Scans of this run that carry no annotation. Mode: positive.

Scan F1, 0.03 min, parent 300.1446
Mz=282.221 RelativeIntensity=9999
Mz=188.170 RelativeIntensity=1934
Mz=214.935 RelativeIntensity=1854
Mz=265.098 RelativeIntensity=1841
Mz=199.169 RelativeIntensity=1471
Mz=184.182 RelativeIntensity=1458
Mz=243.128 RelativeIntensity=1175
Mz=111.126 RelativeIntensity=1154
Mz=168.087 RelativeIntensity=1083
Mz=106.081 RelativeIntensity=1039
Mz=253.183 RelativeIntensity=904
Mz=269.093 RelativeIntensity=896
Mz=272.769 RelativeIntensity=857
Mz=255.995 RelativeIntensity=657
Mz=180.109 RelativeIntensity=635
Mz=242.129 RelativeIntensity=598
Mz=254.174 RelativeIntensity=598
Mz=264.122 RelativeIntensity=592

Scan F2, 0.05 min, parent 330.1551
Mz=186.128 RelativeIntensity=9999
Mz=313.272 RelativeIntensity=2162
Mz=270.118 RelativeIntensity=2051
Mz=145.051 RelativeIntensity=1969
Mz=258.048 RelativeIntensity=1870
Mz=312.194 RelativeIntensity=1830
Mz=256.177 RelativeIntensity=1509
Mz=311.269 RelativeIntensity=1089
Mz=293.995 RelativeIntensity=895
Mz=286.104 RelativeIntensity=755
Mz=207.070 RelativeIntensity=754
Mz=237.227 RelativeIntensity=733
Mz=73.097 RelativeIntensity=680
Mz=271.128 RelativeIntensity=464
Mz=150.084 RelativeIntensity=450
Mz=286.859 RelativeIntensity=449
Mz=218.000 RelativeIntensity=399
Mz=245.021 RelativeIntensity=381

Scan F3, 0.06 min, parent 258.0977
Mz=240.235 RelativeIntensity=9999
Mz=199.064 RelativeIntensity=9744
Mz=241.177 RelativeIntensity=9744
Mz=197.986 RelativeIntensity=8483
Mz=216.982 RelativeIntensity=6020
Mz=220.081 RelativeIntensity=4284
Mz=201.214 RelativeIntensity=4095
Mz=214.132 RelativeIntensity=3517
Mz=137.151 RelativeIntensity=3176
Mz=199.984 RelativeIntensity=3176
Mz=83.000 RelativeIntensity=3047
Mz=172.948 RelativeIntensity=3043
Mz=212.016 RelativeIntensity=3029
Mz=215.189 RelativeIntensity=2422
Mz=57.945 RelativeIntensity=2420
Mz=228.092 RelativeIntensity=2407
Mz=157.076 RelativeIntensity=2262
Mz=139.147 RelativeIntensity=2132

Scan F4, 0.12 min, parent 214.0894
Mz=195.894 RelativeIntensity=9999
Mz=197.184 RelativeIntensity=7709
Mz=157.999 RelativeIntensity=5058
Mz=170.111 RelativeIntensity=3296
Mz=124.067 RelativeIntensity=1269
Mz=172.069 RelativeIntensity=1256
Mz=169.137 RelativeIntensity=1125
Mz=141.157 RelativeIntensity=1063
Mz=171.191 RelativeIntensity=1025
Mz=198.966 RelativeIntensity=810
Mz=214.093 RelativeIntensity=759
Mz=116.151 RelativeIntensity=597
Mz=181.066 RelativeIntensity=558
Mz=111.031 RelativeIntensity=543
Mz=167.097 RelativeIntensity=469
Mz=175.050 RelativeIntensity=364
Mz=186.144 RelativeIntensity=312
Mz=179.033 RelativeIntensity=235

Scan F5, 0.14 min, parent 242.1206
Mz=182.101 RelativeIntensity=9999
Mz=224.178 RelativeIntensity=7695
Mz=225.126 RelativeIntensity=5136
Mz=184.169 RelativeIntensity=3723
Mz=183.146 RelativeIntensity=3244
Mz=200.157 RelativeIntensity=2256
Mz=214.273 RelativeIntensity=2084
Mz=81.021 RelativeIntensity=2020
Mz=156.096 RelativeIntensity=1866
Mz=196.883 RelativeIntensity=1802
Mz=143.008 RelativeIntensity=1684
Mz=198.012 RelativeIntensity=1521
Mz=106.014 RelativeIntensity=1334
Mz=180.008 RelativeIntensity=1251
Mz=196.007 RelativeIntensity=945
Mz=163.207 RelativeIntensity=752
Mz=170.105 RelativeIntensity=661
Mz=215.016 RelativeIntensity=515

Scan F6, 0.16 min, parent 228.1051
Mz=193.234 RelativeIntensity=9999
Mz=211.099 RelativeIntensity=7851
Mz=210.203 RelativeIntensity=4790
Mz=168.058 RelativeIntensity=4572
Mz=150.084 RelativeIntensity=4145
Mz=124.089 RelativeIntensity=3454
Mz=127.992 RelativeIntensity=2088
Mz=94.972 RelativeIntensity=1957
Mz=155.070 RelativeIntensity=1865
Mz=199.967 RelativeIntensity=1540
Mz=169.011 RelativeIntensity=1466
Mz=186.131 RelativeIntensity=1283
Mz=119.156 RelativeIntensity=1280
Mz=158.015 RelativeIntensity=1173
Mz=209.222 RelativeIntensity=1143
Mz=184.005 RelativeIntensity=1088

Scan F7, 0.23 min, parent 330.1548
Mz=185.991 RelativeIntensity=9999
Mz=312.082 RelativeIntensity=2963
Mz=258.150 RelativeIntensity=2701
Mz=145.119 RelativeIntensity=2090
Mz=269.814 RelativeIntensity=1742
Mz=313.337 RelativeIntensity=1480
Mz=270.815 RelativeIntensity=1468
Mz=272.229 RelativeIntensity=1233
Mz=311.274 RelativeIntensity=1092
Mz=256.317 RelativeIntensity=1044
Mz=294.144 RelativeIntensity=982
Mz=237.261 RelativeIntensity=784
Mz=288.908 RelativeIntensity=655
Mz=295.339 RelativeIntensity=598
Mz=207.151 RelativeIntensity=578
Mz=268.289 RelativeIntensity=516
Mz=198.957 RelativeIntensity=459
Mz=253.120 RelativeIntensity=429

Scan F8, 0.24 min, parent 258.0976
Mz=241.107 RelativeIntensity=9999
Mz=240.122 RelativeIntensity=5661
Mz=200.169 RelativeIntensity=4093
Mz=198.071 RelativeIntensity=3645
Mz=229.086 RelativeIntensity=2649
Mz=216.145 RelativeIntensity=2381
Mz=199.021 RelativeIntensity=2169
Mz=230.120 RelativeIntensity=2134
Mz=217.038 RelativeIntensity=2094
Mz=213.139 RelativeIntensity=1810
Mz=190.220 RelativeIntensity=1508
Mz=187.005 RelativeIntensity=1469
Mz=186.039 RelativeIntensity=1443
Mz=215.187 RelativeIntensity=1295
Mz=183.204 RelativeIntensity=1197
Mz=185.093 RelativeIntensity=1143
Mz=151.186 RelativeIntensity=1070
Mz=106.081 RelativeIntensity=980

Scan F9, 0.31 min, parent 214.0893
Mz=197.159 RelativeIntensity=9999
Mz=157.967 RelativeIntensity=6777
Mz=172.945 RelativeIntensity=4682
Mz=99.007 RelativeIntensity=3977
Mz=88.122 RelativeIntensity=3693
Mz=121.951 RelativeIntensity=3156
Mz=159.006 RelativeIntensity=2632
Mz=179.211 RelativeIntensity=2386
Mz=139.150 RelativeIntensity=1881
Mz=131.166 RelativeIntensity=1579
Mz=170.099 RelativeIntensity=1537
Mz=190.951 RelativeIntensity=1427
Mz=172.098 RelativeIntensity=1409
Mz=154.141 RelativeIntensity=1405
Mz=167.195 RelativeIntensity=1394
Mz=110.027 RelativeIntensity=1154
Mz=129.109 RelativeIntensity=909
Mz=123.055 RelativeIntensity=812

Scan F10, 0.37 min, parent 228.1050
Mz=210.126 RelativeIntensity=9999
Mz=193.181 RelativeIntensity=8817
Mz=211.230 RelativeIntensity=6459
Mz=183.237 RelativeIntensity=3239
Mz=169.066 RelativeIntensity=2734
Mz=198.030 RelativeIntensity=2145
Mz=175.128 RelativeIntensity=1828
Mz=168.197 RelativeIntensity=1810
Mz=186.063 RelativeIntensity=1736
Mz=154.127 RelativeIntensity=1448
Mz=109.135 RelativeIntensity=1421
Mz=142.184 RelativeIntensity=1357
Mz=192.236 RelativeIntensity=1067
Mz=114.139 RelativeIntensity=733
Mz=98.125 RelativeIntensity=695
Mz=144.105 RelativeIntensity=652
Mz=121.128 RelativeIntensity=466
Mz=200.100 RelativeIntensity=361

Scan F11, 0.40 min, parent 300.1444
Mz=282.166 RelativeIntensity=9999
Mz=283.289 RelativeIntensity=9691
Mz=241.987 RelativeIntensity=6177
Mz=262.207 RelativeIntensity=1664
Mz=260.077 RelativeIntensity=1633
Mz=240.053 RelativeIntensity=1390
Mz=255.023 RelativeIntensity=1319
Mz=210.049 RelativeIntensity=1204
Mz=213.079 RelativeIntensity=1137
Mz=106.059 RelativeIntensity=1081
Mz=205.095 RelativeIntensity=1060
Mz=259.012 RelativeIntensity=1017
Mz=211.910 RelativeIntensity=883
Mz=199.153 RelativeIntensity=791
Mz=194.150 RelativeIntensity=759
Mz=275.003 RelativeIntensity=689
Mz=232.191 RelativeIntensity=684
Mz=264.231 RelativeIntensity=524

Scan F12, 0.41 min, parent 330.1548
Mz=186.065 RelativeIntensity=9999
Mz=312.195 RelativeIntensity=3419
Mz=258.156 RelativeIntensity=2742
Mz=311.300 RelativeIntensity=2698
Mz=145.067 RelativeIntensity=2660
Mz=293.872 RelativeIntensity=1997
Mz=271.105 RelativeIntensity=1956
Mz=313.243 RelativeIntensity=1787
Mz=238.104 RelativeIntensity=1139
Mz=73.056 RelativeIntensity=1112
Mz=302.229 RelativeIntensity=1093
Mz=269.967 RelativeIntensity=1022
Mz=253.159 RelativeIntensity=905
Mz=207.086 RelativeIntensity=903
Mz=272.182 RelativeIntensity=894
Mz=225.198 RelativeIntensity=877
Mz=295.092 RelativeIntensity=808
Mz=269.266 RelativeIntensity=451

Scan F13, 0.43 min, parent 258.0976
Mz=241.169 RelativeIntensity=9999
Mz=240.220 RelativeIntensity=8090
Mz=239.021 RelativeIntensity=4736
Mz=217.025 RelativeIntensity=2968
Mz=198.170 RelativeIntensity=2756
Mz=200.134 RelativeIntensity=2365
Mz=126.025 RelativeIntensity=2020
Mz=155.180 RelativeIntensity=1671
Mz=235.084 RelativeIntensity=1565
Mz=166.102 RelativeIntensity=1473
Mz=186.047 RelativeIntensity=1354
Mz=197.188 RelativeIntensity=1302
Mz=212.977 RelativeIntensity=1155
Mz=215.137 RelativeIntensity=1117
Mz=213.974 RelativeIntensity=1082
Mz=185.167 RelativeIntensity=1058
Mz=125.148 RelativeIntensity=998
Mz=173.100 RelativeIntensity=988

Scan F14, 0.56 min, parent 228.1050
Mz=211.261 RelativeIntensity=9999
Mz=157.160 RelativeIntensity=3042
Mz=170.182 RelativeIntensity=1628
Mz=193.193 RelativeIntensity=1359
Mz=200.187 RelativeIntensity=1290
Mz=82.067 RelativeIntensity=923
Mz=138.047 RelativeIntensity=688
Mz=108.096 RelativeIntensity=653
Mz=164.196 RelativeIntensity=591
Mz=115.150 RelativeIntensity=546
Mz=146.184 RelativeIntensity=460

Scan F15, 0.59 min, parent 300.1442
Mz=283.170 RelativeIntensity=9999
Mz=282.159 RelativeIntensity=8773
Mz=240.997 RelativeIntensity=2518
Mz=215.005 RelativeIntensity=2411
Mz=254.208 RelativeIntensity=2128
Mz=242.157 RelativeIntensity=1617
Mz=240.108 RelativeIntensity=1306
Mz=168.189 RelativeIntensity=1195
Mz=207.132 RelativeIntensity=1191
Mz=281.241 RelativeIntensity=1045
Mz=258.113 RelativeIntensity=1022
Mz=111.107 RelativeIntensity=969
Mz=212.145 RelativeIntensity=832
Mz=259.192 RelativeIntensity=729
Mz=232.215 RelativeIntensity=713
Mz=246.988 RelativeIntensity=585
Mz=205.020 RelativeIntensity=562
Mz=199.104 RelativeIntensity=549

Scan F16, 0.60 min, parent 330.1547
Mz=330.150 RelativeIntensity=9999
Mz=186.064 RelativeIntensity=2448
Mz=145.131 RelativeIntensity=935
Mz=312.182 RelativeIntensity=933
Mz=313.207 RelativeIntensity=514
Mz=258.098 RelativeIntensity=448
Mz=272.270 RelativeIntensity=439
Mz=311.352 RelativeIntensity=354
Mz=270.186 RelativeIntensity=338
Mz=294.015 RelativeIntensity=279
Mz=271.211 RelativeIntensity=192
Mz=207.086 RelativeIntensity=191
Mz=289.050 RelativeIntensity=185
Mz=220.073 RelativeIntensity=180
Mz=253.260 RelativeIntensity=173
Mz=227.253 RelativeIntensity=171
Mz=256.235 RelativeIntensity=159
Mz=269.258 RelativeIntensity=157

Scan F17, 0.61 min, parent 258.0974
Mz=241.160 RelativeIntensity=9999
Mz=198.114 RelativeIntensity=6509
Mz=240.187 RelativeIntensity=4783
Mz=183.810 RelativeIntensity=3653
Mz=199.023 RelativeIntensity=2513
Mz=216.887 RelativeIntensity=2342
Mz=228.045 RelativeIntensity=2010
Mz=200.029 RelativeIntensity=1836
Mz=95.100 RelativeIntensity=1782
Mz=213.942 RelativeIntensity=1739
Mz=211.249 RelativeIntensity=1543
Mz=201.212 RelativeIntensity=1493
Mz=181.171 RelativeIntensity=1455
Mz=216.193 RelativeIntensity=1258
Mz=230.916 RelativeIntensity=1232
Mz=220.085 RelativeIntensity=1144
Mz=226.270 RelativeIntensity=1125
Mz=168.047 RelativeIntensity=1069

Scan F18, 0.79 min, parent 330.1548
Mz=186.030 RelativeIntensity=9999
Mz=258.068 RelativeIntensity=3229
Mz=312.236 RelativeIntensity=3156
Mz=270.184 RelativeIntensity=2858
Mz=145.098 RelativeIntensity=2765
Mz=311.189 RelativeIntensity=2258
Mz=313.224 RelativeIntensity=1894
Mz=272.094 RelativeIntensity=1440
Mz=270.880 RelativeIntensity=1316
Mz=207.152 RelativeIntensity=1299
Mz=294.027 RelativeIntensity=1068
Mz=73.096 RelativeIntensity=991
Mz=256.217 RelativeIntensity=818
Mz=238.121 RelativeIntensity=739
Mz=289.173 RelativeIntensity=701
Mz=287.990 RelativeIntensity=676
Mz=286.204 RelativeIntensity=672
Mz=272.997 RelativeIntensity=651

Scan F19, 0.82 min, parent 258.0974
Mz=241.150 RelativeIntensity=9999
Mz=240.143 RelativeIntensity=9671
Mz=186.056 RelativeIntensity=3880
Mz=199.195 RelativeIntensity=3267
Mz=216.947 RelativeIntensity=3143
Mz=223.136 RelativeIntensity=3084
Mz=165.213 RelativeIntensity=2957
Mz=105.995 RelativeIntensity=2700
Mz=215.928 RelativeIntensity=2482
Mz=200.160 RelativeIntensity=2071
Mz=213.157 RelativeIntensity=1931
Mz=183.096 RelativeIntensity=1893
Mz=186.999 RelativeIntensity=1443
Mz=96.102 RelativeIntensity=1313
Mz=95.115 RelativeIntensity=1271
Mz=69.096 RelativeIntensity=1187
Mz=170.099 RelativeIntensity=1131
Mz=214.006 RelativeIntensity=795

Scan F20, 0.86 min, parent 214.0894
Mz=168.175 RelativeIntensity=9999
Mz=196.012 RelativeIntensity=5000
Mz=197.109 RelativeIntensity=2907
Mz=172.938 RelativeIntensity=2101
Mz=171.167 RelativeIntensity=1294
Mz=195.169 RelativeIntensity=1202
Mz=143.972 RelativeIntensity=1069
Mz=98.996 RelativeIntensity=926
Mz=124.009 RelativeIntensity=901
Mz=81.047 RelativeIntensity=838
Mz=154.151 RelativeIntensity=759
Mz=141.130 RelativeIntensity=632
Mz=178.033 RelativeIntensity=562
Mz=130.104 RelativeIntensity=472
Mz=142.053 RelativeIntensity=468
Mz=155.134 RelativeIntensity=419
Mz=167.123 RelativeIntensity=342
Mz=157.188 RelativeIntensity=237

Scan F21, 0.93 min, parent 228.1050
Mz=210.241 RelativeIntensity=9999
Mz=211.186 RelativeIntensity=7890
Mz=193.209 RelativeIntensity=6606
Mz=185.222 RelativeIntensity=3908
Mz=170.220 RelativeIntensity=2849
Mz=169.207 RelativeIntensity=2805
Mz=186.091 RelativeIntensity=2680
Mz=200.128 RelativeIntensity=1647
Mz=105.140 RelativeIntensity=1334
Mz=102.042 RelativeIntensity=1304
Mz=95.110 RelativeIntensity=1248
Mz=97.902 RelativeIntensity=1036
Mz=168.192 RelativeIntensity=981
Mz=122.028 RelativeIntensity=834
Mz=57.025 RelativeIntensity=756
Mz=183.230 RelativeIntensity=501
Mz=167.120 RelativeIntensity=446
Mz=201.006 RelativeIntensity=393

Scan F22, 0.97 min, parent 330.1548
Mz=186.052 RelativeIntensity=9999
Mz=312.210 RelativeIntensity=3082
Mz=313.215 RelativeIntensity=2623
Mz=258.146 RelativeIntensity=1865
Mz=145.096 RelativeIntensity=1849
Mz=207.027 RelativeIntensity=1805
Mz=272.155 RelativeIntensity=1474
Mz=255.223 RelativeIntensity=1433
Mz=293.948 RelativeIntensity=1169
Mz=269.255 RelativeIntensity=1004
Mz=311.340 RelativeIntensity=858
Mz=237.206 RelativeIntensity=799
Mz=256.078 RelativeIntensity=784
Mz=270.099 RelativeIntensity=757
Mz=238.261 RelativeIntensity=755
Mz=270.991 RelativeIntensity=732
Mz=229.261 RelativeIntensity=587
Mz=73.104 RelativeIntensity=513

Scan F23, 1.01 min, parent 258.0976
Mz=241.113 RelativeIntensity=9999
Mz=240.059 RelativeIntensity=9809
Mz=165.166 RelativeIntensity=4548
Mz=216.951 RelativeIntensity=3615
Mz=198.939 RelativeIntensity=3598
Mz=183.100 RelativeIntensity=2954
Mz=109.097 RelativeIntensity=2568
Mz=186.112 RelativeIntensity=2395
Mz=216.259 RelativeIntensity=2337
Mz=197.821 RelativeIntensity=2066
Mz=199.878 RelativeIntensity=1457
Mz=212.100 RelativeIntensity=1434
Mz=168.137 RelativeIntensity=1210
Mz=215.136 RelativeIntensity=1108
Mz=220.186 RelativeIntensity=1081
Mz=181.221 RelativeIntensity=1070
Mz=214.153 RelativeIntensity=871
Mz=228.092 RelativeIntensity=779

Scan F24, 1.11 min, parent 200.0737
Mz=182.078 RelativeIntensity=9999
Mz=159.168 RelativeIntensity=2254
Mz=158.013 RelativeIntensity=1186
Mz=128.973 RelativeIntensity=795
Mz=177.141 RelativeIntensity=748
Mz=140.077 RelativeIntensity=698
Mz=112.032 RelativeIntensity=555
Mz=120.105 RelativeIntensity=472
Mz=96.058 RelativeIntensity=432
Mz=165.070 RelativeIntensity=430
Mz=133.009 RelativeIntensity=256
Mz=176.063 RelativeIntensity=245

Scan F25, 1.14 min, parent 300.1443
Mz=282.260 RelativeIntensity=9999
Mz=283.128 RelativeIntensity=9670
Mz=226.168 RelativeIntensity=2844
Mz=225.111 RelativeIntensity=2660
Mz=279.964 RelativeIntensity=1960
Mz=242.235 RelativeIntensity=1796
Mz=240.076 RelativeIntensity=1636
Mz=241.063 RelativeIntensity=1610
Mz=85.085 RelativeIntensity=1393
Mz=179.173 RelativeIntensity=1352
Mz=106.024 RelativeIntensity=1297
Mz=255.148 RelativeIntensity=1254
Mz=254.106 RelativeIntensity=1060
Mz=258.906 RelativeIntensity=991
Mz=201.092 RelativeIntensity=979
Mz=181.054 RelativeIntensity=878
Mz=281.065 RelativeIntensity=862
Mz=269.939 RelativeIntensity=854

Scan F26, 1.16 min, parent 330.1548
Mz=186.030 RelativeIntensity=9999
Mz=312.257 RelativeIntensity=4664
Mz=270.061 RelativeIntensity=4590
Mz=311.347 RelativeIntensity=3302
Mz=145.115 RelativeIntensity=3021
Mz=207.143 RelativeIntensity=2598
Mz=313.198 RelativeIntensity=2523
Mz=258.029 RelativeIntensity=2183
Mz=256.203 RelativeIntensity=2079
Mz=293.903 RelativeIntensity=1931
Mz=271.054 RelativeIntensity=1538
Mz=238.144 RelativeIntensity=1375
Mz=285.839 RelativeIntensity=1196
Mz=237.231 RelativeIntensity=1119
Mz=277.246 RelativeIntensity=982
Mz=272.964 RelativeIntensity=875
Mz=272.168 RelativeIntensity=863
Mz=252.172 RelativeIntensity=853

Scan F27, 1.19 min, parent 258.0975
Mz=241.152 RelativeIntensity=9999
Mz=217.064 RelativeIntensity=3418
Mz=200.041 RelativeIntensity=2854
Mz=240.158 RelativeIntensity=2416
Mz=186.039 RelativeIntensity=2109
Mz=197.936 RelativeIntensity=1278
Mz=115.097 RelativeIntensity=908
Mz=222.191 RelativeIntensity=887
Mz=109.120 RelativeIntensity=859
Mz=81.039 RelativeIntensity=780
Mz=197.098 RelativeIntensity=754
Mz=212.125 RelativeIntensity=745
Mz=229.155 RelativeIntensity=702
Mz=215.104 RelativeIntensity=693
Mz=140.141 RelativeIntensity=654
Mz=213.888 RelativeIntensity=652
Mz=230.024 RelativeIntensity=592
Mz=157.947 RelativeIntensity=587

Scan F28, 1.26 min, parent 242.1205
Mz=182.088 RelativeIntensity=9999
Mz=224.182 RelativeIntensity=9208
Mz=201.016 RelativeIntensity=6279
Mz=225.102 RelativeIntensity=4816
Mz=198.059 RelativeIntensity=3996
Mz=207.215 RelativeIntensity=2927
Mz=183.078 RelativeIntensity=2837
Mz=172.172 RelativeIntensity=2329
Mz=81.066 RelativeIntensity=2293
Mz=200.112 RelativeIntensity=2146
Mz=206.058 RelativeIntensity=2101
Mz=153.125 RelativeIntensity=2093
Mz=142.163 RelativeIntensity=1930
Mz=183.967 RelativeIntensity=1518
Mz=218.061 RelativeIntensity=1054
Mz=210.243 RelativeIntensity=992
Mz=152.054 RelativeIntensity=976
Mz=145.188 RelativeIntensity=969

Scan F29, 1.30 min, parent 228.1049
Mz=193.171 RelativeIntensity=9999
Mz=210.000 RelativeIntensity=6830
Mz=211.188 RelativeIntensity=6796
Mz=175.187 RelativeIntensity=4421
Mz=170.169 RelativeIntensity=3213
Mz=132.977 RelativeIntensity=2788
Mz=187.106 RelativeIntensity=2578
Mz=192.091 RelativeIntensity=2566
Mz=169.005 RelativeIntensity=1391
Mz=165.107 RelativeIntensity=1114
Mz=168.117 RelativeIntensity=966
Mz=157.030 RelativeIntensity=948
Mz=183.131 RelativeIntensity=489
Mz=149.954 RelativeIntensity=405
Mz=149.192 RelativeIntensity=397
Mz=151.008 RelativeIntensity=378
Mz=142.946 RelativeIntensity=333

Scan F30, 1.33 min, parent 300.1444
Mz=300.145 RelativeIntensity=9999
Mz=283.186 RelativeIntensity=2071
Mz=282.057 RelativeIntensity=1830
Mz=240.911 RelativeIntensity=655
Mz=239.128 RelativeIntensity=301
Mz=263.950 RelativeIntensity=298
Mz=106.120 RelativeIntensity=265
Mz=241.868 RelativeIntensity=262
Mz=255.991 RelativeIntensity=246
Mz=240.038 RelativeIntensity=217
Mz=259.075 RelativeIntensity=198
Mz=281.202 RelativeIntensity=188
Mz=177.018 RelativeIntensity=150
Mz=291.678 RelativeIntensity=140
Mz=183.072 RelativeIntensity=120
Mz=264.949 RelativeIntensity=118
Mz=257.144 RelativeIntensity=110
Mz=212.172 RelativeIntensity=106

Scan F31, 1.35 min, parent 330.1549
Mz=186.141 RelativeIntensity=9999
Mz=313.248 RelativeIntensity=3341
Mz=145.175 RelativeIntensity=2975
Mz=312.357 RelativeIntensity=2681
Mz=258.042 RelativeIntensity=2026
Mz=270.977 RelativeIntensity=1872
Mz=269.848 RelativeIntensity=1840
Mz=272.090 RelativeIntensity=1204
Mz=226.183 RelativeIntensity=1086
Mz=207.210 RelativeIntensity=1077
Mz=255.278 RelativeIntensity=1004
Mz=252.076 RelativeIntensity=917
Mz=213.029 RelativeIntensity=837
Mz=245.093 RelativeIntensity=727
Mz=215.052 RelativeIntensity=643
Mz=199.245 RelativeIntensity=626
Mz=238.227 RelativeIntensity=586
Mz=298.962 RelativeIntensity=585

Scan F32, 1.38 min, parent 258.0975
Mz=241.143 RelativeIntensity=9999
Mz=240.102 RelativeIntensity=7621
Mz=215.213 RelativeIntensity=4172
Mz=199.968 RelativeIntensity=3454
Mz=186.016 RelativeIntensity=2829
Mz=168.102 RelativeIntensity=2678
Mz=231.228 RelativeIntensity=2258
Mz=201.076 RelativeIntensity=2138
Mz=154.165 RelativeIntensity=2065
Mz=222.176 RelativeIntensity=1737
Mz=217.040 RelativeIntensity=1523
Mz=219.855 RelativeIntensity=1361
Mz=216.012 RelativeIntensity=1355
Mz=109.108 RelativeIntensity=1302
Mz=101.102 RelativeIntensity=1173
Mz=173.174 RelativeIntensity=939
Mz=230.170 RelativeIntensity=939
Mz=198.008 RelativeIntensity=924

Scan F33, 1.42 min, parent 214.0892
Mz=158.065 RelativeIntensity=9999
Mz=172.980 RelativeIntensity=7548
Mz=155.112 RelativeIntensity=7504
Mz=146.101 RelativeIntensity=7397
Mz=172.190 RelativeIntensity=6269
Mz=197.166 RelativeIntensity=5756
Mz=156.954 RelativeIntensity=4118
Mz=126.017 RelativeIntensity=3535
Mz=81.011 RelativeIntensity=3242
Mz=156.005 RelativeIntensity=2256
Mz=152.996 RelativeIntensity=2235
Mz=181.108 RelativeIntensity=1986
Mz=168.218 RelativeIntensity=1843
Mz=178.232 RelativeIntensity=1509
Mz=88.115 RelativeIntensity=1466
Mz=152.183 RelativeIntensity=1422
Mz=99.017 RelativeIntensity=1028
Mz=82.061 RelativeIntensity=981

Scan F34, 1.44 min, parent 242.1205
Mz=182.188 RelativeIntensity=9999
Mz=224.137 RelativeIntensity=7392
Mz=225.265 RelativeIntensity=5434
Mz=200.217 RelativeIntensity=2966
Mz=207.233 RelativeIntensity=2044
Mz=201.011 RelativeIntensity=1929
Mz=214.194 RelativeIntensity=1871
Mz=156.085 RelativeIntensity=1621
Mz=156.845 RelativeIntensity=1339
Mz=218.929 RelativeIntensity=1332
Mz=170.097 RelativeIntensity=1098
Mz=206.192 RelativeIntensity=914
Mz=142.125 RelativeIntensity=781
Mz=198.038 RelativeIntensity=745
Mz=185.014 RelativeIntensity=713
Mz=167.939 RelativeIntensity=555
Mz=57.888 RelativeIntensity=486
Mz=155.193 RelativeIntensity=424

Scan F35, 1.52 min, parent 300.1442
Mz=282.126 RelativeIntensity=9999
Mz=283.146 RelativeIntensity=7567
Mz=258.297 RelativeIntensity=1358
Mz=215.056 RelativeIntensity=1357
Mz=242.215 RelativeIntensity=1280
Mz=210.147 RelativeIntensity=1174
Mz=264.116 RelativeIntensity=1060
Mz=270.041 RelativeIntensity=1006
Mz=239.846 RelativeIntensity=931
Mz=264.936 RelativeIntensity=795
Mz=136.060 RelativeIntensity=663
Mz=243.125 RelativeIntensity=640
Mz=246.168 RelativeIntensity=612
Mz=259.090 RelativeIntensity=602
Mz=272.285 RelativeIntensity=534
Mz=232.108 RelativeIntensity=521
Mz=100.069 RelativeIntensity=401
Mz=189.089 RelativeIntensity=369

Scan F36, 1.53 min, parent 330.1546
Mz=186.085 RelativeIntensity=9999
Mz=312.233 RelativeIntensity=4601
Mz=311.308 RelativeIntensity=2661
Mz=145.146 RelativeIntensity=2645
Mz=313.222 RelativeIntensity=2392
Mz=244.951 RelativeIntensity=2116
Mz=293.952 RelativeIntensity=1694
Mz=258.136 RelativeIntensity=1497
Mz=272.098 RelativeIntensity=1460
Mz=207.120 RelativeIntensity=1061
Mz=267.190 RelativeIntensity=952
Mz=255.302 RelativeIntensity=948
Mz=273.047 RelativeIntensity=802
Mz=295.319 RelativeIntensity=713
Mz=256.301 RelativeIntensity=611
Mz=284.094 RelativeIntensity=597
Mz=285.879 RelativeIntensity=524
Mz=271.305 RelativeIntensity=519

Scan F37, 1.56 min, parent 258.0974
Mz=240.260 RelativeIntensity=9999
Mz=241.225 RelativeIntensity=9852
Mz=198.034 RelativeIntensity=3558
Mz=216.937 RelativeIntensity=2804
Mz=220.246 RelativeIntensity=1889
Mz=171.048 RelativeIntensity=1405
Mz=173.035 RelativeIntensity=1130
Mz=198.949 RelativeIntensity=1070
Mz=230.135 RelativeIntensity=1047
Mz=194.911 RelativeIntensity=984
Mz=113.099 RelativeIntensity=852
Mz=212.012 RelativeIntensity=802
Mz=222.119 RelativeIntensity=766
Mz=179.191 RelativeIntensity=490
Mz=185.201 RelativeIntensity=485
Mz=143.163 RelativeIntensity=481
Mz=183.120 RelativeIntensity=475
Mz=157.181 RelativeIntensity=466

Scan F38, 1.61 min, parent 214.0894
Mz=196.175 RelativeIntensity=9999
Mz=154.090 RelativeIntensity=6254
Mz=158.053 RelativeIntensity=5956
Mz=155.037 RelativeIntensity=2854
Mz=197.124 RelativeIntensity=2390
Mz=173.004 RelativeIntensity=2063
Mz=156.111 RelativeIntensity=1940
Mz=182.010 RelativeIntensity=1752
Mz=137.151 RelativeIntensity=1384
Mz=71.024 RelativeIntensity=1065
Mz=131.069 RelativeIntensity=1033
Mz=72.093 RelativeIntensity=677
Mz=80.992 RelativeIntensity=604
Mz=142.169 RelativeIntensity=410
Mz=141.090 RelativeIntensity=368

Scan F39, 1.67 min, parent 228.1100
Mz=211.135 RelativeIntensity=9999
Mz=210.067 RelativeIntensity=9896
Mz=187.018 RelativeIntensity=4148
Mz=182.109 RelativeIntensity=2842
Mz=200.088 RelativeIntensity=2368
Mz=196.070 RelativeIntensity=2182
Mz=167.956 RelativeIntensity=2014
Mz=192.013 RelativeIntensity=1428
Mz=191.035 RelativeIntensity=1125
Mz=135.091 RelativeIntensity=1039
Mz=144.067 RelativeIntensity=876
Mz=101.984 RelativeIntensity=873
Mz=185.029 RelativeIntensity=737
Mz=168.998 RelativeIntensity=702
Mz=97.135 RelativeIntensity=586
Mz=146.165 RelativeIntensity=459
Mz=133.999 RelativeIntensity=297

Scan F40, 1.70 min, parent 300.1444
Mz=283.201 RelativeIntensity=9999
Mz=282.187 RelativeIntensity=9081
Mz=242.071 RelativeIntensity=1515
Mz=271.248 RelativeIntensity=1303
Mz=241.120 RelativeIntensity=1234
Mz=226.251 RelativeIntensity=1192
Mz=214.993 RelativeIntensity=1144
Mz=168.184 RelativeIntensity=1080
Mz=264.990 RelativeIntensity=982
Mz=284.061 RelativeIntensity=935
Mz=110.019 RelativeIntensity=810
Mz=272.286 RelativeIntensity=626
Mz=208.097 RelativeIntensity=548
Mz=152.044 RelativeIntensity=528
Mz=175.224 RelativeIntensity=522
Mz=256.924 RelativeIntensity=520
Mz=216.159 RelativeIntensity=508
Mz=264.090 RelativeIntensity=473

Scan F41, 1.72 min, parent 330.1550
Mz=186.017 RelativeIntensity=9999
Mz=145.048 RelativeIntensity=4901
Mz=312.138 RelativeIntensity=3587
Mz=313.144 RelativeIntensity=3020
Mz=311.283 RelativeIntensity=2469
Mz=258.197 RelativeIntensity=2144
Mz=270.949 RelativeIntensity=1945
Mz=73.056 RelativeIntensity=1792
Mz=293.971 RelativeIntensity=1764
Mz=270.195 RelativeIntensity=1747
Mz=272.082 RelativeIntensity=1357
Mz=245.102 RelativeIntensity=1130
Mz=207.082 RelativeIntensity=1051
Mz=240.038 RelativeIntensity=909
Mz=286.051 RelativeIntensity=906
Mz=226.206 RelativeIntensity=847
Mz=273.022 RelativeIntensity=808
Mz=268.317 RelativeIntensity=706

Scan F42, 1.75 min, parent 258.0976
Mz=241.147 RelativeIntensity=9999
Mz=239.990 RelativeIntensity=9049
Mz=216.876 RelativeIntensity=3708
Mz=198.085 RelativeIntensity=3644
Mz=199.863 RelativeIntensity=3401
Mz=172.957 RelativeIntensity=3080
Mz=95.030 RelativeIntensity=2605
Mz=186.093 RelativeIntensity=2565
Mz=222.063 RelativeIntensity=2565
Mz=198.907 RelativeIntensity=2401
Mz=223.169 RelativeIntensity=2353
Mz=214.113 RelativeIntensity=1565
Mz=201.162 RelativeIntensity=1488
Mz=241.749 RelativeIntensity=1352
Mz=160.109 RelativeIntensity=1314
Mz=230.220 RelativeIntensity=1177
Mz=128.012 RelativeIntensity=1156
Mz=70.917 RelativeIntensity=1124

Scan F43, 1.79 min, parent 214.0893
Mz=196.191 RelativeIntensity=9999
Mz=172.968 RelativeIntensity=6293
Mz=158.157 RelativeIntensity=2192
Mz=168.159 RelativeIntensity=1994
Mz=141.160 RelativeIntensity=1185
Mz=57.989 RelativeIntensity=1001
Mz=177.099 RelativeIntensity=927
Mz=126.078 RelativeIntensity=637
Mz=95.073 RelativeIntensity=602
Mz=197.123 RelativeIntensity=552
Mz=123.053 RelativeIntensity=461
Mz=131.036 RelativeIntensity=452
Mz=98.999 RelativeIntensity=439

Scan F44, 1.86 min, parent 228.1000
Mz=211.259 RelativeIntensity=9999
Mz=210.182 RelativeIntensity=7538
Mz=193.215 RelativeIntensity=5859
Mz=170.053 RelativeIntensity=5654
Mz=109.111 RelativeIntensity=1495
Mz=167.051 RelativeIntensity=754
Mz=187.137 RelativeIntensity=668
Mz=95.113 RelativeIntensity=641
Mz=169.120 RelativeIntensity=530
Mz=219.226 RelativeIntensity=484
Mz=182.058 RelativeIntensity=439
Mz=142.085 RelativeIntensity=438
Mz=59.048 RelativeIntensity=350
Mz=193.816 RelativeIntensity=347
Mz=168.131 RelativeIntensity=309
Mz=148.061 RelativeIntensity=242

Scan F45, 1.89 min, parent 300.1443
Mz=282.241 RelativeIntensity=9999
Mz=283.244 RelativeIntensity=8604
Mz=242.168 RelativeIntensity=4139
Mz=240.025 RelativeIntensity=3472
Mz=241.087 RelativeIntensity=3108
Mz=168.009 RelativeIntensity=2111
Mz=201.162 RelativeIntensity=1998
Mz=229.153 RelativeIntensity=1567
Mz=257.066 RelativeIntensity=1555
Mz=258.073 RelativeIntensity=1252
Mz=254.032 RelativeIntensity=1249
Mz=284.101 RelativeIntensity=922
Mz=281.213 RelativeIntensity=904
Mz=260.114 RelativeIntensity=814
Mz=258.884 RelativeIntensity=736
Mz=170.011 RelativeIntensity=707
Mz=128.108 RelativeIntensity=679
Mz=255.290 RelativeIntensity=596

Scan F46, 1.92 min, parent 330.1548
Mz=185.966 RelativeIntensity=9999
Mz=312.094 RelativeIntensity=3221
Mz=272.102 RelativeIntensity=3195
Mz=313.155 RelativeIntensity=2743
Mz=145.188 RelativeIntensity=2209
Mz=270.951 RelativeIntensity=1829
Mz=256.211 RelativeIntensity=1763
Mz=270.018 RelativeIntensity=1678
Mz=258.056 RelativeIntensity=1502
Mz=311.310 RelativeIntensity=1470
Mz=207.100 RelativeIntensity=1147
Mz=238.189 RelativeIntensity=860
Mz=293.957 RelativeIntensity=808
Mz=131.081 RelativeIntensity=769
Mz=295.025 RelativeIntensity=734
Mz=273.040 RelativeIntensity=692
Mz=169.189 RelativeIntensity=651
Mz=237.223 RelativeIntensity=644

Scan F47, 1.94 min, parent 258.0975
Mz=241.294 RelativeIntensity=9999
Mz=217.005 RelativeIntensity=6970
Mz=214.010 RelativeIntensity=5748
Mz=198.966 RelativeIntensity=5420
Mz=198.139 RelativeIntensity=3649
Mz=95.092 RelativeIntensity=3310
Mz=223.033 RelativeIntensity=3275
Mz=215.925 RelativeIntensity=2681
Mz=186.189 RelativeIntensity=2318
Mz=195.928 RelativeIntensity=2229
Mz=217.999 RelativeIntensity=2152
Mz=230.240 RelativeIntensity=1574
Mz=199.920 RelativeIntensity=1571
Mz=193.114 RelativeIntensity=1449
Mz=109.056 RelativeIntensity=1425
Mz=155.075 RelativeIntensity=1258
Mz=238.070 RelativeIntensity=1216
Mz=243.025 RelativeIntensity=1182

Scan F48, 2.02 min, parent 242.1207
Mz=182.154 RelativeIntensity=9999
Mz=224.151 RelativeIntensity=6996
Mz=200.206 RelativeIntensity=4648
Mz=198.035 RelativeIntensity=2983
Mz=225.129 RelativeIntensity=1871
Mz=81.055 RelativeIntensity=1842
Mz=183.160 RelativeIntensity=1504
Mz=165.089 RelativeIntensity=1145
Mz=201.030 RelativeIntensity=1009
Mz=136.084 RelativeIntensity=952
Mz=104.137 RelativeIntensity=828
Mz=196.169 RelativeIntensity=811
Mz=105.034 RelativeIntensity=593
Mz=223.192 RelativeIntensity=572
Mz=125.078 RelativeIntensity=535
Mz=210.251 RelativeIntensity=476
Mz=175.010 RelativeIntensity=416
Mz=181.185 RelativeIntensity=329

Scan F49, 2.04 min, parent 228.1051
Mz=211.182 RelativeIntensity=9999
Mz=193.169 RelativeIntensity=9096
Mz=210.183 RelativeIntensity=6655
Mz=175.152 RelativeIntensity=3325
Mz=192.134 RelativeIntensity=1791
Mz=164.970 RelativeIntensity=1478
Mz=200.134 RelativeIntensity=1398
Mz=124.902 RelativeIntensity=1009
Mz=186.899 RelativeIntensity=696
Mz=170.156 RelativeIntensity=658
Mz=169.076 RelativeIntensity=632
Mz=157.014 RelativeIntensity=519
Mz=140.176 RelativeIntensity=448
Mz=114.087 RelativeIntensity=359
Mz=127.087 RelativeIntensity=234

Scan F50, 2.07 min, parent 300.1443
Mz=283.190 RelativeIntensity=9999
Mz=282.222 RelativeIntensity=7605
Mz=168.055 RelativeIntensity=2936
Mz=264.018 RelativeIntensity=1653
Mz=232.219 RelativeIntensity=1419
Mz=184.997 RelativeIntensity=1369
Mz=214.885 RelativeIntensity=1260
Mz=266.285 RelativeIntensity=1205
Mz=198.942 RelativeIntensity=1119
Mz=225.212 RelativeIntensity=1006
Mz=260.089 RelativeIntensity=907
Mz=240.027 RelativeIntensity=896
Mz=242.037 RelativeIntensity=867
Mz=226.140 RelativeIntensity=684
Mz=246.242 RelativeIntensity=683
Mz=202.131 RelativeIntensity=618
Mz=211.053 RelativeIntensity=569
Mz=272.266 RelativeIntensity=548

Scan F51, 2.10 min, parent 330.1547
Mz=186.082 RelativeIntensity=9999
Mz=312.216 RelativeIntensity=4357
Mz=258.142 RelativeIntensity=2930
Mz=270.880 RelativeIntensity=2138
Mz=270.052 RelativeIntensity=1876
Mz=145.136 RelativeIntensity=1829
Mz=311.215 RelativeIntensity=1651
Mz=313.224 RelativeIntensity=1498
Mz=207.253 RelativeIntensity=1339
Mz=272.260 RelativeIntensity=1291
Mz=295.197 RelativeIntensity=1289
Mz=268.841 RelativeIntensity=1048
Mz=73.099 RelativeIntensity=902
Mz=293.991 RelativeIntensity=747
Mz=322.198 RelativeIntensity=585
Mz=288.860 RelativeIntensity=516
Mz=229.214 RelativeIntensity=500
Mz=148.083 RelativeIntensity=485

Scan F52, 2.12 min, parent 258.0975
Mz=240.162 RelativeIntensity=9999
Mz=241.218 RelativeIntensity=9262
Mz=198.063 RelativeIntensity=7323
Mz=216.127 RelativeIntensity=3352
Mz=219.996 RelativeIntensity=2946
Mz=106.091 RelativeIntensity=2422
Mz=104.036 RelativeIntensity=1955
Mz=186.154 RelativeIntensity=1749
Mz=222.999 RelativeIntensity=1627
Mz=256.072 RelativeIntensity=1531
Mz=118.103 RelativeIntensity=1280
Mz=199.998 RelativeIntensity=1276
Mz=216.934 RelativeIntensity=1202
Mz=161.020 RelativeIntensity=1142
Mz=170.073 RelativeIntensity=1071
Mz=146.067 RelativeIntensity=1017
Mz=221.958 RelativeIntensity=959
Mz=210.893 RelativeIntensity=897

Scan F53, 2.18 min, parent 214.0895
Mz=196.184 RelativeIntensity=9999
Mz=197.125 RelativeIntensity=3103
Mz=88.056 RelativeIntensity=2551
Mz=168.157 RelativeIntensity=2457
Mz=157.986 RelativeIntensity=2212
Mz=171.919 RelativeIntensity=2142
Mz=149.031 RelativeIntensity=1915
Mz=153.054 RelativeIntensity=1374
Mz=186.110 RelativeIntensity=1372
Mz=144.179 RelativeIntensity=1328
Mz=58.034 RelativeIntensity=940
Mz=95.098 RelativeIntensity=840
Mz=121.122 RelativeIntensity=583
Mz=154.165 RelativeIntensity=545
Mz=171.007 RelativeIntensity=515
Mz=139.871 RelativeIntensity=452
Mz=182.009 RelativeIntensity=430

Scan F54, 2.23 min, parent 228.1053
Mz=210.112 RelativeIntensity=9999
Mz=200.205 RelativeIntensity=2241
Mz=175.228 RelativeIntensity=1744
Mz=129.063 RelativeIntensity=1382
Mz=182.144 RelativeIntensity=1296
Mz=155.087 RelativeIntensity=1246
Mz=185.048 RelativeIntensity=1206
Mz=198.179 RelativeIntensity=1193
Mz=170.075 RelativeIntensity=997
Mz=197.167 RelativeIntensity=765
Mz=164.107 RelativeIntensity=745
Mz=86.978 RelativeIntensity=575
Mz=100.029 RelativeIntensity=538
Mz=68.083 RelativeIntensity=524
Mz=126.105 RelativeIntensity=385
Mz=133.105 RelativeIntensity=357
Mz=213.023 RelativeIntensity=340
Mz=208.176 RelativeIntensity=338

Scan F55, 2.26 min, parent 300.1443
Mz=283.161 RelativeIntensity=9999
Mz=282.216 RelativeIntensity=8625
Mz=239.148 RelativeIntensity=3992
Mz=264.161 RelativeIntensity=1235
Mz=183.935 RelativeIntensity=1106
Mz=168.116 RelativeIntensity=1094
Mz=244.294 RelativeIntensity=1061
Mz=136.027 RelativeIntensity=979
Mz=241.131 RelativeIntensity=920
Mz=258.924 RelativeIntensity=867
Mz=231.961 RelativeIntensity=844
Mz=291.785 RelativeIntensity=741
Mz=240.280 RelativeIntensity=721
Mz=157.974 RelativeIntensity=581
Mz=214.178 RelativeIntensity=578
Mz=223.270 RelativeIntensity=575
Mz=200.021 RelativeIntensity=529
Mz=226.180 RelativeIntensity=496

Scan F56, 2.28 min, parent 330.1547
Mz=186.056 RelativeIntensity=9999
Mz=312.095 RelativeIntensity=7409
Mz=313.200 RelativeIntensity=4599
Mz=270.162 RelativeIntensity=3775
Mz=258.029 RelativeIntensity=3029
Mz=145.154 RelativeIntensity=2424
Mz=311.241 RelativeIntensity=2370
Mz=272.012 RelativeIntensity=1798
Mz=237.237 RelativeIntensity=1392
Mz=238.231 RelativeIntensity=1237
Mz=267.126 RelativeIntensity=1188
Mz=207.230 RelativeIntensity=1109
Mz=286.103 RelativeIntensity=991
Mz=123.119 RelativeIntensity=971
Mz=263.300 RelativeIntensity=914
Mz=209.769 RelativeIntensity=899
Mz=146.144 RelativeIntensity=825
Mz=295.268 RelativeIntensity=799

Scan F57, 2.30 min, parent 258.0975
Mz=241.077 RelativeIntensity=9999
Mz=240.153 RelativeIntensity=7529
Mz=104.137 RelativeIntensity=3110
Mz=213.109 RelativeIntensity=2529
Mz=212.013 RelativeIntensity=1506
Mz=223.026 RelativeIntensity=1369
Mz=198.108 RelativeIntensity=1113
Mz=230.186 RelativeIntensity=1092
Mz=216.206 RelativeIntensity=989
Mz=226.103 RelativeIntensity=853
Mz=172.010 RelativeIntensity=725
Mz=155.108 RelativeIntensity=588
Mz=186.096 RelativeIntensity=588
Mz=214.203 RelativeIntensity=581
Mz=199.205 RelativeIntensity=568
Mz=199.943 RelativeIntensity=513
Mz=186.962 RelativeIntensity=507
Mz=151.191 RelativeIntensity=433

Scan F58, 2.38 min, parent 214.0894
Mz=196.163 RelativeIntensity=9999
Mz=197.134 RelativeIntensity=5351
Mz=155.168 RelativeIntensity=2036
Mz=154.097 RelativeIntensity=1904
Mz=99.132 RelativeIntensity=1207
Mz=182.051 RelativeIntensity=1037
Mz=169.031 RelativeIntensity=1016
Mz=141.170 RelativeIntensity=883
Mz=166.937 RelativeIntensity=688
Mz=186.147 RelativeIntensity=688
Mz=200.222 RelativeIntensity=660
Mz=157.959 RelativeIntensity=566
Mz=125.057 RelativeIntensity=467
Mz=72.076 RelativeIntensity=438
Mz=172.051 RelativeIntensity=410
Mz=164.206 RelativeIntensity=338
Mz=115.095 RelativeIntensity=317
Mz=152.168 RelativeIntensity=256

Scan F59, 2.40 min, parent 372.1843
Mz=354.262 RelativeIntensity=9999
Mz=355.187 RelativeIntensity=8488
Mz=186.048 RelativeIntensity=4391
Mz=328.151 RelativeIntensity=3170
Mz=337.188 RelativeIntensity=2981
Mz=314.201 RelativeIntensity=2708
Mz=340.165 RelativeIntensity=2198
Mz=229.060 RelativeIntensity=2071
Mz=300.081 RelativeIntensity=2069
Mz=287.034 RelativeIntensity=2063
Mz=356.069 RelativeIntensity=1870
Mz=327.238 RelativeIntensity=1833
Mz=284.281 RelativeIntensity=1691
Mz=269.215 RelativeIntensity=1644
Mz=295.160 RelativeIntensity=1604
Mz=133.084 RelativeIntensity=1593
Mz=257.294 RelativeIntensity=1410
Mz=252.161 RelativeIntensity=1399

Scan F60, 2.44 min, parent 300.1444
Mz=283.213 RelativeIntensity=9999
Mz=239.175 RelativeIntensity=9303
Mz=282.237 RelativeIntensity=7955
Mz=265.276 RelativeIntensity=1381
Mz=168.007 RelativeIntensity=1159
Mz=254.005 RelativeIntensity=1136
Mz=238.053 RelativeIntensity=1125
Mz=157.194 RelativeIntensity=1108
Mz=106.117 RelativeIntensity=1022
Mz=283.876 RelativeIntensity=934
Mz=224.872 RelativeIntensity=828
Mz=166.184 RelativeIntensity=806
Mz=134.078 RelativeIntensity=753
Mz=232.225 RelativeIntensity=712
Mz=242.018 RelativeIntensity=706
Mz=210.021 RelativeIntensity=660
Mz=216.151 RelativeIntensity=573
Mz=224.135 RelativeIntensity=437

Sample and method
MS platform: LTQ Velos ETD
Study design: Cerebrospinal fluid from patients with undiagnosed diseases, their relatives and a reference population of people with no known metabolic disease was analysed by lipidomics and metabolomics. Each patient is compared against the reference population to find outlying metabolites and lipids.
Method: LC-MS/MS lipidomics, positive mode
Run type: blank
Study: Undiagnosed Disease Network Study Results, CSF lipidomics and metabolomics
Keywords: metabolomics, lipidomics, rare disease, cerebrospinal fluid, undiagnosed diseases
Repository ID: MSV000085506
